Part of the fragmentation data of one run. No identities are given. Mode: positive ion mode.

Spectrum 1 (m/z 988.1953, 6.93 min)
524.087: 55
542.099: 118
664.145: 999
875.488: 35

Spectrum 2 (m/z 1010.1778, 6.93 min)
524.087: 45
542.089: 113
546.082: 45
564.077: 732
664.149: 381
686.128: 999
870.099: 90
888.133: 90
1010.177: 148

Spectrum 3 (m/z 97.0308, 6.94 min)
41.037: 428
42.038: 428
43.050: 428
44.905: 428
47.033: 428
48.977: 428
49.907: 428
52.022: 428
55.011: 428
55.968: 428
59.035: 428
64.956: 428
67.024: 428
69.043: 500
70.064: 500
79.076: 428
80.035: 428
82.062: 999
84.942: 428
90.868: 428
91.025: 428
92.969: 428

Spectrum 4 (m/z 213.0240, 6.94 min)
42.036: 74
43.029: 148
44.051: 818
45.054: 999
70.064: 594
79.982: 74
84.086: 74
86.057: 74
87.056: 74
88.061: 222
90.061: 148
91.060: 465
97.033: 148
97.999: 74
105.973: 74
110.064: 74
110.977: 148
114.066: 74
115.073: 370
116.058: 74
122.997: 507
123.984: 833
124.985: 370
125.126: 63
127.091: 63
133.080: 74
167.042: 74
196.119: 74

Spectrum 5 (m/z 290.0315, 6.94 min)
44.050: 519
58.064: 58
60.059: 58
70.069: 175
72.087: 58
83.063: 116
84.046: 116
88.040: 116
90.055: 999
96.047: 175
114.068: 291
116.070: 116
124.078: 116
126.058: 116
130.053: 116
138.058: 116
141.053: 175
157.973: 116
158.102: 116
175.125: 116
182.968: 903
183.959: 388
187.064: 233
200.988: 116
201.962: 291
226.014: 116
244.055: 116
254.016: 175

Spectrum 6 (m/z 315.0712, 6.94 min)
46.065: 46
60.047: 69
69.034: 46
70.067: 92
72.045: 46
75.056: 46
84.083: 69
85.043: 46
86.025: 69
96.047: 185
97.031: 999
114.065: 136
117.071: 46
127.053: 46
129.105: 46
141.106: 46
171.081: 46
181.068: 46
215.123: 46

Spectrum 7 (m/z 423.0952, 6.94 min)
90.057: 65
97.030: 683
98.033: 65
113.039: 52
114.071: 118
194.038: 39
195.020: 39
212.051: 999
227.073: 39
248.973: 39

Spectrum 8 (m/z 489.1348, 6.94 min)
184.080: 283
226.090: 56
264.050: 999
280.106: 39
360.077: 330
378.086: 115
489.136: 35

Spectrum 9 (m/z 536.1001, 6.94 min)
90.058: 30
114.072: 30
184.080: 57
212.053: 999
264.052: 427
281.061: 57
341.033: 30
360.074: 99
378.081: 61
489.148: 30

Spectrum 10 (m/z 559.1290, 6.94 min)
136.066: 382
348.084: 999

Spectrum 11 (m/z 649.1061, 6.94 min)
97.030: 999
113.037: 39
136.064: 257
195.010: 58
213.018: 289
219.149: 39
227.082: 58
324.076: 39
325.056: 814
348.087: 946
446.019: 39

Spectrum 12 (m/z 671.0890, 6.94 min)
325.051: 46
347.041: 999

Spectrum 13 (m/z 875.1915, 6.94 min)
347.047: 64
428.048: 38
524.071: 137
542.086: 269
664.142: 999
703.084: 38
735.070: 38

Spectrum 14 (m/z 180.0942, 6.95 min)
45.037: 107
56.966: 107
67.029: 107
79.030: 107
80.016: 107
81.050: 160
83.066: 160
93.053: 107
94.045: 107
95.066: 214
107.028: 458
108.055: 107
109.043: 107
110.073: 479
111.060: 107
120.058: 107
121.044: 160
124.055: 107
135.071: 999
138.078: 107
139.070: 107
149.046: 107
151.073: 160
152.062: 214
163.069: 666
164.064: 107
165.076: 160
180.093: 323

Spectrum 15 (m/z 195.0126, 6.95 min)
44.053: 333
45.035: 333
52.992: 285
53.914: 333
54.967: 285
56.049: 285
58.997: 285
72.058: 285
72.934: 285
74.029: 285
77.041: 285
78.041: 285
86.038: 333
95.066: 333
97.066: 333
110.107: 333
111.071: 333
119.052: 333
120.992: 285
123.981: 333
133.014: 285
135.072: 999
135.910: 333
136.079: 285
137.107: 333
138.117: 333
149.051: 333
163.047: 333

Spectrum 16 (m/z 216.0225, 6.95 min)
41.024: 428
44.055: 500
65.034: 500
67.055: 500
77.928: 428
79.934: 428
81.035: 500
84.082: 428
96.080: 500
101.041: 500
107.089: 500
118.120: 500
123.059: 500
136.052: 999
138.061: 428
138.974: 428
140.035: 428
143.135: 428
149.031: 428
150.090: 500
153.003: 428
153.140: 428
154.062: 500
155.126: 428
156.088: 428
157.830: 428
181.019: 500
213.049: 500

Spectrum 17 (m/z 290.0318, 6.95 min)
44.051: 999
70.028: 155
72.082: 155
86.072: 155
87.057: 155
88.042: 155
90.059: 818
114.068: 389
124.080: 311
126.060: 78
127.110: 78
128.011: 78
129.069: 78
130.048: 78
132.079: 78
141.053: 155
146.025: 78
157.976: 155
171.095: 155
182.968: 984
183.950: 738
187.072: 155
196.077: 233
200.982: 233
201.966: 549
215.062: 155
227.003: 155
254.008: 747

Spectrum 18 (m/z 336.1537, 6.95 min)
41.039: 46
70.066: 46
84.047: 648
87.059: 161
88.041: 234
98.063: 46
102.058: 155
116.041: 46
123.059: 46
126.057: 999
130.052: 323
133.066: 308
138.060: 92
144.072: 46
148.061: 92
157.071: 46
166.070: 46
184.973: 69
186.079: 69
204.094: 69

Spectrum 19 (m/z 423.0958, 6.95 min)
90.055: 103
97.033: 92
98.031: 69
114.069: 153
194.038: 67
212.049: 999
247.100: 43

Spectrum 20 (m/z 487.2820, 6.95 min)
70.070: 30
97.035: 15
98.032: 15
112.088: 15
114.072: 15
129.101: 30
212.053: 37
226.128: 15
229.139: 22
237.147: 37
243.158: 15
255.147: 15
294.169: 15
326.194: 117
354.186: 15
381.200: 37
383.217: 22
386.044: 15
398.242: 15
399.238: 15
400.239: 15
416.241: 88
445.256: 15
453.227: 22
457.276: 15
469.284: 15
470.265: 44
487.285: 999

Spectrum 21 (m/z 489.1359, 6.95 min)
184.080: 220
226.088: 35
264.050: 999
360.077: 313
378.086: 103
489.136: 31

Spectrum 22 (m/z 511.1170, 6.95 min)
86.096: 62
134.034: 34
146.989: 31
177.036: 43
184.081: 190
206.063: 111
226.090: 77
226.957: 146
264.052: 999
286.031: 42
322.986: 33
328.042: 122
340.991: 64
360.079: 312
378.092: 80
382.059: 30
400.067: 55
452.049: 167
489.142: 39
511.113: 231

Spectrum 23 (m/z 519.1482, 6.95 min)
76.022: 57
130.053: 57
144.018: 38
162.024: 76
179.052: 506
195.010: 38
206.059: 57
212.051: 440
226.092: 38
226.957: 95
233.065: 176
290.088: 38
291.078: 57
308.104: 999
328.032: 38
329.786: 38
347.036: 314
382.059: 38
452.040: 144
511.119: 121

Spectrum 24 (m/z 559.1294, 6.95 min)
136.067: 400
348.084: 999

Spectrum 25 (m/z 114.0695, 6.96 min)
40.001: 113
41.042: 132
42.014: 132
42.901: 113
43.033: 132
44.050: 999
44.918: 113
49.036: 113
55.001: 113
55.899: 113
68.050: 264
69.038: 113
72.081: 113
75.949: 132
77.036: 132
79.014: 113
79.922: 113
84.066: 113
93.864: 113
95.993: 113
97.082: 113
99.088: 113
105.998: 113
109.087: 113

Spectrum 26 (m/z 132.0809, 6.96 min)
43.031: 152
44.050: 999
62.931: 78
68.051: 135
86.061: 62
90.059: 62

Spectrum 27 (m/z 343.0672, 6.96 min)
69.038: 32
70.067: 94
72.084: 444
84.046: 254
88.044: 470
97.030: 761
98.033: 999
102.058: 137
113.037: 43
114.041: 97
130.055: 523
132.082: 132
136.043: 32
148.065: 175
157.064: 32
158.050: 43
185.063: 32

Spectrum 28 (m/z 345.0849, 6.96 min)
40.963: 73
70.067: 36
72.080: 36
80.075: 36
84.048: 55
97.034: 55
98.033: 73
98.986: 91
112.041: 166
113.043: 36
123.063: 55
136.065: 999
148.066: 91
164.062: 55
173.101: 55
174.083: 55
176.063: 222
190.082: 55
191.107: 36
201.086: 36
202.081: 55
204.140: 36
218.079: 73
219.101: 120
229.090: 73
230.078: 267
244.180: 36
247.103: 497

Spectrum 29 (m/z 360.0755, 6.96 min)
56.053: 76
70.068: 153
84.050: 76
85.033: 76
86.096: 229
88.038: 76
89.067: 76
97.030: 76
98.980: 76
112.043: 76
119.033: 76
125.000: 153
130.063: 76
136.067: 229
148.065: 76
166.074: 76
169.054: 76
181.100: 153
184.078: 999
185.105: 76
190.079: 76
196.081: 76
205.925: 76
209.094: 76
230.073: 153
247.103: 229
264.047: 229
345.099: 153

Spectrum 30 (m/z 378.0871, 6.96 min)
74.102: 73
86.098: 49
97.033: 49
152.071: 49
166.070: 73
179.110: 73
184.079: 999
264.047: 366

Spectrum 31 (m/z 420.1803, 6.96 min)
70.069: 89
86.099: 37
97.031: 106
104.109: 999
116.073: 144
184.081: 62
258.121: 902
402.223: 37

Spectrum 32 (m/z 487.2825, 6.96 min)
70.064: 50
87.057: 11
104.111: 28
129.106: 23
140.023: 11
145.067: 11
212.151: 28
215.059: 11
226.125: 17
229.134: 11
237.149: 28
243.054: 17
258.125: 39
259.151: 11
294.162: 11
326.194: 65
356.201: 11
381.202: 23
383.216: 17
386.047: 17
398.231: 39
399.213: 11
400.258: 11
416.238: 136
453.233: 17
457.269: 17
470.259: 40
487.282: 999

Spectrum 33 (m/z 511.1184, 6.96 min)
70.068: 48
86.100: 340
97.031: 48
104.111: 72
134.034: 229
146.984: 72
177.038: 72
206.061: 551
214.003: 48
226.092: 336
226.957: 863
243.054: 48
268.017: 96
286.026: 171
322.989: 96
328.042: 392
340.989: 242
346.068: 72
360.068: 72
364.082: 72
382.062: 120
397.062: 72
400.064: 318
416.256: 72
452.037: 853
470.253: 48
487.279: 470
511.119: 999

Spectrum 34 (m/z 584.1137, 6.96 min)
97.031: 999
176.999: 33
227.073: 48
274.983: 115
292.992: 113
307.046: 77
405.024: 463

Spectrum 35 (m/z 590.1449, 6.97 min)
78.942: 24
97.031: 581
181.075: 24
198.977: 24
200.940: 180
216.993: 24
227.075: 71
243.065: 24
250.056: 47
274.983: 71
279.069: 47
292.994: 71
296.962: 47
297.966: 47
307.046: 71
329.020: 47
347.044: 47
362.061: 94
405.024: 293
427.011: 245
428.002: 360
443.085: 117
461.097: 328
471.134: 47
528.146: 47
572.129: 624
584.190: 71
590.142: 999

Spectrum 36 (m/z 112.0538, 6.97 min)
40.934: 171
44.053: 171
44.983: 171
47.977: 171
52.024: 200
60.070: 171
62.931: 171
67.030: 999
68.010: 200
69.050: 200
70.041: 200
71.058: 200
80.949: 400
81.938: 171
83.114: 171
84.065: 200
84.950: 171
85.117: 171
86.012: 171
94.052: 200
95.027: 999
95.946: 171
96.959: 171
97.969: 171
98.952: 171
108.886: 171
112.056: 400

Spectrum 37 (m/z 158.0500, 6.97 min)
40.034: 214
42.033: 214
43.022: 214
43.909: 214
44.047: 250
44.980: 214
46.066: 214
47.071: 214
51.052: 214
54.987: 214
56.051: 214
56.967: 500
57.071: 250
58.067: 214
70.064: 500
72.082: 500
82.058: 250
83.067: 250
84.087: 250
88.021: 250
93.054: 250
95.023: 250
98.065: 250
98.980: 500
110.076: 999
111.077: 500
112.024: 250
119.064: 250

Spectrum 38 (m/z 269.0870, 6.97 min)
41.971: 428
44.049: 428
55.896: 500
60.045: 999
61.031: 500
88.041: 999
93.072: 999
106.053: 999
136.043: 999
137.049: 999
150.117: 500
153.066: 500
161.031: 500
163.083: 428
164.034: 500
165.083: 428
169.034: 428
171.084: 428
173.144: 428
178.128: 999
179.095: 428
184.807: 428
185.055: 428
185.844: 500
192.152: 428
197.171: 428
197.787: 428
197.924: 428

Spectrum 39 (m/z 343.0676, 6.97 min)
69.033: 39
70.068: 39
72.082: 649
97.031: 801
98.035: 999
113.037: 65
114.044: 39
132.082: 52
245.094: 52

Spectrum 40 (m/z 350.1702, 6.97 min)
46.065: 435
84.047: 334
88.041: 260
97.031: 61
98.031: 42
102.059: 271
112.053: 33
130.053: 720
136.065: 832
137.067: 192
138.068: 152
148.065: 999
158.049: 165
195.083: 33
241.091: 49

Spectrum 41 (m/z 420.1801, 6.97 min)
60.085: 50
70.067: 70
86.099: 70
97.028: 62
104.109: 999
116.073: 156
125.003: 117
130.055: 62
136.067: 50
148.065: 193
184.081: 87
199.038: 37
258.123: 978

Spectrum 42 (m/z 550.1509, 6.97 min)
130.050: 44
131.047: 43
136.043: 132
177.038: 999
193.070: 31
211.076: 98
231.055: 513
235.030: 72
243.052: 377
245.070: 187
271.033: 130
288.076: 92
306.086: 168
318.065: 48
346.068: 98
421.101: 922
475.114: 310
550.158: 146

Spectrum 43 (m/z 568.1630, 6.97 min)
136.043: 40
177.040: 999
211.078: 80
231.051: 241
235.033: 50
243.052: 160
245.068: 93
271.026: 68
288.076: 41
306.091: 191
318.072: 56
346.065: 59
421.098: 914
475.111: 238
550.152: 509

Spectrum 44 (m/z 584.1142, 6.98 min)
97.031: 999
227.077: 44
274.983: 82
292.992: 111
307.041: 80
405.027: 518
421.104: 36

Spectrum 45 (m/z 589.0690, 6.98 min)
97.031: 105
200.938: 46
296.957: 50
314.980: 43
329.020: 45
347.033: 39
405.027: 117
427.011: 999

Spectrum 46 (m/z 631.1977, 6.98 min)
327.091: 999
427.005: 36

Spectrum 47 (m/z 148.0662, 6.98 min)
41.041: 56
56.049: 295
57.054: 70
74.008: 56
84.048: 999
85.052: 175
102.060: 42

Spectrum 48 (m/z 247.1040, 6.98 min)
84.047: 40
136.065: 999
148.068: 57

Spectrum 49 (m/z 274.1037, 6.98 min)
61.030: 39
70.069: 39
73.030: 39
84.048: 248
98.100: 59
99.059: 39
99.992: 39
119.036: 39
121.030: 78
123.045: 39
125.071: 39
128.040: 39
130.050: 39
136.065: 999
146.028: 39
148.065: 59
167.994: 39
169.055: 39
171.082: 59
184.079: 39
197.051: 39
199.080: 39
230.067: 39

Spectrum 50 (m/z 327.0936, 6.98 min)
90.057: 34
94.030: 51
97.031: 345
98.036: 34
98.985: 281
112.055: 34
124.040: 51
136.067: 51
152.034: 181
156.030: 51
170.051: 210
180.029: 176
198.046: 999
268.056: 34
281.085: 51
285.090: 34
309.078: 67
327.093: 376

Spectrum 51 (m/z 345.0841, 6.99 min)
40.963: 48
44.049: 32
56.052: 48
82.030: 32
84.047: 48
94.033: 32
97.028: 32
98.032: 48
98.985: 80
112.043: 239
123.058: 32
127.088: 48
136.062: 999
148.068: 107
152.040: 32
164.064: 48
173.099: 48
174.081: 48
176.059: 98
190.080: 139
192.054: 48
198.046: 48
202.083: 105
218.075: 48
219.107: 192
229.092: 110
230.071: 284
247.105: 741

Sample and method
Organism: Homo sapiens
Instrument: ABI Sciex 6600 TripleTOF
This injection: genotype: wild type; strain: MCF-7; material: breast cancer cells; chromatography: Reversed phase; ACQUITY UPLC BEH Amide (100 x 2.1mm,1.7um)
Study: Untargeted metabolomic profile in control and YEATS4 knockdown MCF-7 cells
